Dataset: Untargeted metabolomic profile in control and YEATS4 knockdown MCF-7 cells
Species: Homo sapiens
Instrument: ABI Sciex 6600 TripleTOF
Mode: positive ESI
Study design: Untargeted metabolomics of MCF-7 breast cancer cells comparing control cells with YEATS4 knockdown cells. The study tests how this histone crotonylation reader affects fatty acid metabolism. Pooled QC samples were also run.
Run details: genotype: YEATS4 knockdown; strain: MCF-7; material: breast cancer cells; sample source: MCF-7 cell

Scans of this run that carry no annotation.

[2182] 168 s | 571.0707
Peak	m/e	Relative intensity (%)
1	96.924	9
2	104.110	43
3	105.114	17
4	105.909	9
5	136.065	100
6	184.077	34
7	208.157	9
8	225.134	9
9	242.784	9
10	303.240	9
11	361.102	17
12	397.102	9
13	399.995	9
14	403.982	9
15	409.674	7
16	413.237	7
17	415.176	7
18	416.374	7
19	423.742	7
20	424.034	7
21	424.359	7
22	424.799	7
23	428.916	7
24	431.519	7
25	431.893	7
26	433.246	7
27	436.141	17
28	436.766	9
29	442.705	9
30	475.060	9
31	527.330	9
32	548.318	9
33	553.077	9
34	555.320	9
35	569.283	9
36	571.068	26

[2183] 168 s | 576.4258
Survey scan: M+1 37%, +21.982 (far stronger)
Peak	m/e	Relative intensity (%)
1	90.014	13
2	104.112	53
3	133.086	13
4	136.065	40
5	160.003	13
6	184.079	100
7	185.075	13
8	193.065	13
9	215.968	13
10	259.295	13
11	262.054	27
12	263.063	13
13	264.071	27
14	289.142	13
15	313.292	13
16	329.965	13
17	339.238	13
18	340.702	13
19	344.719	13
20	353.856	13
21	409.412	13
22	421.997	13
23	459.268	13
24	460.247	27
25	468.993	13
26	479.204	13
27	509.545	13
28	515.173	13
29	518.358	27
30	535.315	13
31	540.256	13
32	541.364	13
33	545.784	13
34	558.427	27
35	559.381	13
36	571.367	13

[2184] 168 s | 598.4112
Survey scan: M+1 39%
Peak	m/e	Relative intensity (%)
1	86.101	3
2	104.109	67
3	136.073	2
4	184.081	61
5	199.041	2
6	258.120	2
7	262.075	2
8	362.110	2
9	415.323	2
10	521.322	2
11	540.285	2
12	576.431	2
13	580.406	17
14	596.558	2
15	598.413	100

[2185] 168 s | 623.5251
Peak	m/e	Relative intensity (%)
1	93.069	4
2	104.109	31
3	119.070	4
4	131.918	4
5	136.068	8
6	157.104	4
7	177.119	4
8	184.081	22
9	188.919	4
10	222.100	4
11	233.086	4
12	238.965	8
13	262.065	4
14	281.947	4
15	345.103	4
16	347.165	4
17	388.900	4
18	415.337	4
19	419.440	4
20	460.118	3
21	460.250	3
22	460.778	3
23	462.085	3
24	462.233	3
25	464.517	3
26	465.084	3
27	466.416	3
28	478.567	4
29	509.682	4
30	520.879	4
31	551.089	4
32	580.416	16
33	596.534	4
34	598.413	100
35	614.938	4
36	617.653	4

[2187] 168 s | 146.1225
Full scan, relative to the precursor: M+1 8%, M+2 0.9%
Peak	m/e	Relative intensity (%)
1	43.020	49
2	60.082	3
3	87.048	100

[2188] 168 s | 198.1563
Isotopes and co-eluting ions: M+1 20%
Peak	m/e	Relative intensity (%)
1	43.019	12
2	55.018	4
3	61.025	4
4	69.071	12
5	74.932	48
6	75.078	4
7	83.084	4
8	85.903	4
9	87.045	100
10	87.983	4
11	93.077	4
12	96.092	4
13	98.980	4
14	105.955	4
15	115.992	4
16	116.122	4
17	117.051	4
18	127.936	4
19	136.039	4
20	143.126	3
21	146.067	3
22	147.009	3
23	148.833	8
24	149.155	3
25	149.973	3
26	150.934	3
27	152.112	3
28	153.073	3
29	153.846	3
30	154.836	3
31	155.865	3
32	158.200	3
33	158.913	3
34	168.106	4
35	175.137	4
36	187.209	4

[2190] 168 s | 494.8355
Peak	m/e	Relative intensity (%)
1	86.098	6
2	104.109	21
3	125.001	4
4	184.080	100
5	185.085	15
6	477.338	3

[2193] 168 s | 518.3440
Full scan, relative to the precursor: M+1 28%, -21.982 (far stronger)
Peak	m/e	Relative intensity (%)
1	80.947	3
2	86.100	6
3	104.110	100
4	112.899	3
5	118.896	3
6	121.102	6
7	130.062	3
8	131.137	3
9	136.065	12
10	146.984	9
11	151.025	3
12	181.027	3
13	184.082	64
14	186.073	3
15	232.142	3
16	258.119	6
17	268.117	9
18	298.243	3
19	303.205	3
20	313.277	6
21	327.333	3
22	335.276	3
23	340.271	3
24	377.314	3
25	381.313	3
26	387.048	3
27	388.188	3
28	409.654	3
29	419.327	3
30	422.976	3
31	433.284	6
32	434.097	3
33	459.268	72
34	492.371	17
35	500.333	9
36	510.376	68

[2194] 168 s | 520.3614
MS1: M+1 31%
Peak	m/e	Relative intensity (%)
1	86.098	3
2	104.110	46
3	136.066	2
4	184.079	100
5	337.289	2
6	459.274	2
7	502.347	11
8	520.365	32

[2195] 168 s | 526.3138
Peak	m/e	Relative intensity (%)
1	44.052	6
2	79.058	6
3	81.074	6
4	91.059	6
5	93.074	6
6	95.089	6
7	104.109	48
8	105.118	13
9	109.071	3
10	117.063	3
11	119.089	3
12	121.071	3
13	129.074	3
14	130.009	3
15	133.114	3
16	136.065	6
17	137.090	3
18	142.034	3
19	142.144	3
20	143.093	3
21	145.109	3
22	147.122	3
23	161.071	3
24	171.128	3
25	174.936	3
26	183.123	3
27	184.079	65
28	185.090	6
29	186.073	3
30	187.086	3
31	239.754	3
32	257.154	3
33	385.286	100
34	502.347	10
35	508.254	6
36	520.365	33

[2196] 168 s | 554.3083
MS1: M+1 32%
Peak	m/e	Relative intensity (%)
1	86.097	7
2	104.107	100
3	136.075	4
4	141.895	4
5	144.093	4
6	156.961	4
7	166.909	4
8	179.045	4
9	184.082	11
10	188.772	4
11	216.781	4
12	229.959	4
13	235.857	4
14	240.113	7
15	242.027	7
16	255.224	4
17	260.042	4
18	264.128	4
19	270.209	4
20	282.065	4
21	298.714	4
22	311.163	4
23	324.849	4
24	340.056	4
25	343.298	4
26	348.919	4
27	361.698	4
28	385.305	7
29	442.503	7
30	462.312	7
31	483.326	7
32	496.361	7
33	518.341	11
34	526.416	7
35	536.313	11
36	554.307	21

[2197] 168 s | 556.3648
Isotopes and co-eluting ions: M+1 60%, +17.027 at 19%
Peak	m/e	Relative intensity (%)
1	44.050	27
2	62.059	20
3	104.107	100
4	120.869	7
5	121.101	7
6	133.106	7
7	136.073	13
8	143.093	7
9	145.817	7
10	155.011	7
11	169.095	7
12	173.021	7
13	176.856	7
14	179.117	7
15	184.075	13
16	185.230	7
17	223.965	7
18	240.107	7
19	242.307	7
20	244.018	7
21	255.190	7
22	261.133	7
23	284.176	7
24	288.270	7
25	324.745	7
26	341.291	7
27	357.107	7
28	380.674	7
29	384.329	13
30	386.973	7
31	415.345	61
32	462.302	13
33	483.292	13
34	511.148	13
35	513.317	13
36	538.307	27
